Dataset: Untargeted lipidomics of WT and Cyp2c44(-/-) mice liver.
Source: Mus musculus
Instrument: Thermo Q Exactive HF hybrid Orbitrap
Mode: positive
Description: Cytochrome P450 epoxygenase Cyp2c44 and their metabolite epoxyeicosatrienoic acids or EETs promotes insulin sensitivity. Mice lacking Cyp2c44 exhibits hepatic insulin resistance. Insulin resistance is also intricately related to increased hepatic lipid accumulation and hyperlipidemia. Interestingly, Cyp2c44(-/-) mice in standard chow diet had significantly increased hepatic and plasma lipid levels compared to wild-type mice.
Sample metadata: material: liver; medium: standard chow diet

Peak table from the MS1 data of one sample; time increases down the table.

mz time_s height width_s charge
512.3364 253 1.0e6 5 1
400.3053 254 2.0e6 6 1
862.5581 254 1.1e6 5 1
558.2949 255 4.0e6 7 1
971.6101 255 1.6e6 4 -
1299.8726 255 1.1e6 9 2
482.3230 255 1.1e6 6 -
1299.5367 256 1.0e6 7 2
303.2317 257 8.5e6 14 1
1021.6262 257 7.8e6 5 1
1051.5791 257 4.7e6 5 1
384.3468 257 1.4e6 6 -
295.2267 258 9.4e6 6 1
1027.5791 258 6.2e6 6 1
1003.5787 258 2.0e6 6 1
361.2733 258 1.7e6 7 -
548.2731 259 1.3e6 7 1
203.2233 260 1.8e6 162 -
524.2739 260 9.9e5 6 -
414.3363 261 7.3e6 6 1
318.3003 261 2.2e6 12 1
458.3837 261 1.6e6 8 1
1069.6246 261 1.0e6 5 -
592.3367 262 2.0e6 5 1
582.2953 262 1.8e6 6 -
566.3216 263 6.5e6 6 1
1087.6719 263 2.0e6 4 1
454.3288 263 1.3e6 6 1
367.2839 265 1.4e6 22 1
321.2424 265 1.2e6 8 -
955.5790 265 1.0e6 4 1
500.2737 265 9.9e5 7 -
412.3417 266 1.2e6 33 -
321.2788 266 1.2e6 7 -
332.3313 268 4.1e6 6 1
281.2475 269 1.0e6 19 -
1003.5787 270 1.0e6 5 1
1039.6729 271 1.0e7 5 1
542.3206 271 1.0e7 6 1
1021.6262 271 4.1e6 5 1
558.2952 271 3.4e6 5 1
1047.6414 271 1.1e6 4 1
390.3363 272 6.9e6 6 1
285.2212 272 6.8e6 6 1
369.2998 273 3.8e6 6 1
508.3395 273 3.7e6 7 1
386.3263 273 1.9e6 13 1
468.3680 274 3.0e6 12 1
351.2892 274 9.8e5 8 -
282.2793 275 8.1e6 10 1
498.3551 277 1.3e6 6 -
372.2290 277 1.1e6 4 -
498.2827 278 2.5e6 7 1
345.2425 279 1.7e6 5 -
506.2533 279 1.6e6 4 -
486.3787 279 1.0e6 54 1
362.2691 280 6.8e6 5 1
314.2689 280 1.5e6 14 -
604.3608 280 1.3e6 9 1
480.3442 280 1.1e6 6 1
403.2325 281 9.3e6 4 1
420.2592 281 2.0e6 21 1
425.2145 281 9.8e5 5 -
416.3522 282 1.5e6 5 -
1023.6424 282 9.8e5 4 -
528.3082 283 7.6e6 5 1
568.3376 283 5.5e6 5 1
440.2769 283 2.3e6 7 1
1091.7033 283 2.0e6 4 -
584.3108 283 1.1e6 4 -
395.3157 283 1.1e6 21 -
301.2164 284 1.3e6 13 -
297.2427 285 4.0e6 9 1
398.3260 286 1.8e6 7 -
297.2792 289 2.6e6 9 1
383.3635 289 1.8e6 9 1
470.3839 289 1.5e6 37 1
314.3057 289 1.5e6 8 1
496.3404 289 1.4e6 6 -
450.3576 289 1.3e6 6 -
596.3718 291 5.0e6 6 1
426.3577 291 1.9e6 7 1
438.3576 291 1.8e6 6 -
409.3315 291 1.0e6 9 -
330.3372 292 2.8e6 6 1
326.3786 292 1.4e6 4 -
524.2982 292 1.1e6 7 -
383.3159 293 1.3e6 6 -
456.3680 293 1.1e6 40 1
299.2584 294 2.6e6 12 1
508.3044 294 2.5e6 5 1
367.3210 294 1.7e6 8 -
502.3738 294 1.1e6 10 1
414.3579 295 8.8e6 11 1
528.3084 295 6.5e6 6 1
397.3313 295 3.9e6 12 1
306.2642 295 2.6e6 4 -
440.3733 295 2.6e6 8 1
289.2376 295 2.4e6 4 -
419.3136 295 1.5e6 12 -
354.3366 295 1.4e6 9 1
317.2477 295 1.1e6 7 -
568.3377 297 1.9e6 5 1
485.2875 297 1.6e6 5 -
466.2924 297 3.9e6 8 1
991.6731 299 7.1e6 4 1
518.3207 299 6.8e6 5 1
570.3556 299 6.5e6 4 1
309.2789 299 6.2e6 11 1
351.3256 299 3.6e6 5 1
534.2948 299 2.0e6 5 -
369.3361 299 1.7e6 5 -
392.3522 300 4.3e6 6 1
424.3416 300 3.2e6 6 1
390.2671 300 1.9e6 4 -
407.2934 300 1.4e6 5 -
506.3594 301 3.4e6 5 1
372.3108 301 2.6e6 10 1
293.2475 301 9.9e5 6 -
302.3055 302 7.8e6 10 1
740.4358 302 2.3e6 9 1
754.4519 302 2.1e6 8 1
323.2583 302 1.6e6 11 -
430.3526 302 1.3e6 48 1
652.3829 302 1.0e6 8 1
596.3717 303 2.0e6 5 -
998.5093 303 1.2e6 25 1
504.3080 304 9.3e6 7 1
399.3585 304 1.4e6 5 -
528.3082 305 3.0e6 5 1
202.2163 305 2.7e6 56 -
309.2428 305 2.4e6 5 -
534.3202 306 1.2e6 6 -
394.2778 306 1.2e6 5 1
666.3990 306 1.1e6 9 1
303.2320 307 7.9e6 5 1
256.2272 307 4.2e6 5 -
314.2689 307 2.4e6 5 -
367.3207 307 1.7e6 7 1
468.3444 307 1.0e6 5 1
384.3471 308 7.9e6 6 1
408.3236 308 2.5e6 5 -
313.2737 308 2.1e6 6 -
698.3890 308 1.3e6 7 1
480.3448 308 1.0e6 5 1
626.3675 308 9.9e5 6 -
333.2764 309 1.5e6 4 -
316.2847 309 1.5e6 4 -
317.2475 309 1.2e6 6 -
367.2607 309 1.0e6 10 -
975.6428 309 1.0e6 5 -
544.3362 311 7.2e6 4 1
966.5197 311 3.2e6 13 -
618.3950 311 1.9e6 4 -
636.3875 311 1.8e6 6 1
298.2740 311 1.4e6 4 -
484.3993 311 1.3e6 5 -
528.3910 311 1.2e6 5 -
1043.7040 312 1.1e7 4 1
596.3555 312 3.7e6 4 -
402.3576 312 3.0e6 5 -
560.3112 312 2.5e6 4 -
522.5734 312 1.4e6 3 -
934.5310 312 1.2e6 15 -
519.4099 312 1.2e6 4 -
650.4031 312 1.0e6 4 -
610.3720 313 1.5e6 4 -
478.3274 315 2.4e6 5 1
499.0928 315 7.2e6 8 -
1487.0003 315 4.1e6 6 1
247.9135 315 2.1e6 6 2
247.9217 315 1.5e6 6 -
248.1644 315 1.3e6 6 -
921.6916 315 1.1e6 4 1
492.3246 316 4.6e6 6 1
475.2945 316 1.2e6 4 -
970.6294 316 1.1e6 4 1
530.3232 317 4.2e6 5 -
1013.6553 317 2.2e6 7 -
1025.6547 317 9.8e5 4 -
496.4073 318 3.6e6 8 1
690.3697 318 1.1e6 7 -
534.2943 320 7.9e6 4 1
1075.6931 320 3.4e6 5 1
418.3668 320 2.2e6 4 -
341.3047 320 2.0e6 5 -
416.3368 320 1.4e6 6 1
384.3467 320 1.3e6 6 -
980.6227 321 5.5e6 3 1
311.2941 321 5.4e6 4 1
572.3704 321 4.6e6 4 1
328.3208 321 3.9e6 4 1
602.3428 321 3.2e6 4 -
584.3553 321 2.1e6 4 -
339.2889 321 1.6e6 6 -
426.3921 321 1.5e6 5 -
402.3571 321 1.4e6 9 -
487.3531 321 1.3e6 4 -
690.3968 321 1.3e6 3 -
388.3421 321 1.1e6 4 -
